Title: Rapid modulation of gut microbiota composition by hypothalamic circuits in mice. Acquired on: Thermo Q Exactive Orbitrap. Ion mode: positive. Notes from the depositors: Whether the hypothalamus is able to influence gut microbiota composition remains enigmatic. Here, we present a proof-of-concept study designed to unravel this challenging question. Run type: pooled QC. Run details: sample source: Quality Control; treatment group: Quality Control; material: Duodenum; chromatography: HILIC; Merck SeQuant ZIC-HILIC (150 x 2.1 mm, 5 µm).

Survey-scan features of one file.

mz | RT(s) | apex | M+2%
136.0618 | 638 | 6.7e5 | -
303.1661 | 638 | 5.9e5 | -
260.1603 | 638 | 4.8e5 | -
66.0340 | 638 | 2.9e5 | -
162.1284 | 638 | 2.9e5 | -
276.1550 | 638 | 2.5e5 | -
213.1233 | 638 | 1.7e5 | -
162.0942 | 638 | 1.5e5 | -
85.0278 | 638 | 1.4e5 | -
75.0998 | 638 | 1.0e5 | -
81.0641 | 638 | 8.4e4 | -
228.1340 | 638 | 8.0e4 | -
99.0553 | 638 | 6.8e4 | -
143.1179 | 638 | 6.6e4 | -
86.0236 | 638 | 5.5e4 | -
146.0812 | 641 | 7.0e5 | -
111.0441 | 641 | 4.1e5 | -
88.1120 | 641 | 3.0e5 | -
107.9668 | 641 | 2.1e5 | -
284.1603 | 641 | 1.5e5 | -
233.1131 | 641 | 8.9e4 | -
106.0685 | 641 | 8.1e4 | -
136.0482 | 641 | 7.2e4 | -
117.0680 | 641 | 6.4e4 | -
63.0636 | 644 | 1.0e6 | -
148.0971 | 644 | 2.2e5 | -
176.1282 | 644 | 1.9e5 | -
131.1202 | 644 | 9.6e4 | -
100.0393 | 644 | 8.7e4 | -
165.0543 | 644 | 8.5e4 | -
208.1191 | 644 | 6.5e4 | -
167.0816 | 644 | 5.7e4 | -
225.2072 | 644 | 4.0e4 | -
154.0973 | 644 | 3.8e4 | -
130.1590 | 647 | 9.6e5 | -
152.0648 | 647 | 3.2e5 | -
243.1827 | 647 | 2.7e5 | -
112.0506 | 647 | 2.4e5 | -
81.0473 | 647 | 1.7e5 | -
152.0818 | 647 | 1.4e5 | -
306.2788 | 647 | 1.4e5 | -
201.1234 | 647 | 1.3e5 | -
205.0969 | 647 | 1.2e5 | -
181.0721 | 647 | 1.1e5 | -
192.0766 | 647 | 7.9e4 | -
210.1125 | 647 | 7.6e4 | -
222.1487 | 647 | 7.3e4 | -
112.0757 | 647 | 7.0e4 | -
152.0583 | 647 | 6.2e4 | -
181.1333 | 647 | 6.0e4 | -
160.0969 | 647 | 4.3e4 | -
200.0683 | 651 | 1.1e6 | -
352.3206 | 651 | 7.8e5 | -
146.1652 | 651 | 3.9e5 | -
177.1022 | 651 | 1.9e5 | -
156.0422 | 651 | 1.8e5 | -
190.9120 | 651 | 1.5e5 | -
440.3368 | 651 | 1.4e5 | -
160.0757 | 651 | 1.1e5 | -
114.0619 | 651 | 6.5e4 | -
125.1073 | 651 | 5.8e4 | -
80.9868 | 654 | 5.1e5 | -
106.9506 | 654 | 1.3e5 | -
233.0784 | 654 | 9.6e4 | -
310.1759 | 657 | 3.2e5 | -
189.0172 | 657 | 9.1e4 | -
129.0677 | 657 | 6.6e4 | -
138.0914 | 660 | 1.1e6 | -
111.0441 | 660 | 1.0e6 | -
126.0549 | 660 | 7.1e5 | -
121.0648 | 660 | 5.0e5 | -
148.0038 | 660 | 5.0e5 | -
157.0972 | 660 | 3.1e5 | -
61.0287 | 660 | 2.7e5 | -
147.0785 | 660 | 2.6e5 | -
75.0571 | 660 | 2.4e5 | -
164.0918 | 660 | 2.0e5 | -
73.0761 | 660 | 1.8e5 | -
96.0444 | 660 | 1.4e5 | -
165.1022 | 660 | 9.0e4 | -
189.0523 | 660 | 8.6e4 | -
161.1071 | 660 | 7.6e4 | -
160.1334 | 660 | 7.2e4 | -
81.0336 | 660 | 7.1e4 | -
180.1017 | 660 | 7.1e4 | -
156.1018 | 660 | 4.0e4 | -
189.1021 | 660 | 3.9e4 | -
152.0221 | 663 | 4.5e5 | -
185.9598 | 663 | 3.0e5 | -
103.9552 | 663 | 5.4e4 | -
162.0761 | 667 | 8.9e5 | -
102.0549 | 667 | 5.5e5 | -
215.1389 | 667 | 3.8e5 | -
245.1858 | 667 | 2.6e5 | -
147.1130 | 667 | 2.1e5 | -
83.0807 | 667 | 1.9e5 | -
347.1919 | 667 | 1.6e5 | -
180.0868 | 667 | 1.5e5 | -
157.1084 | 667 | 1.4e5 | -
114.0620 | 667 | 1.1e5 | -
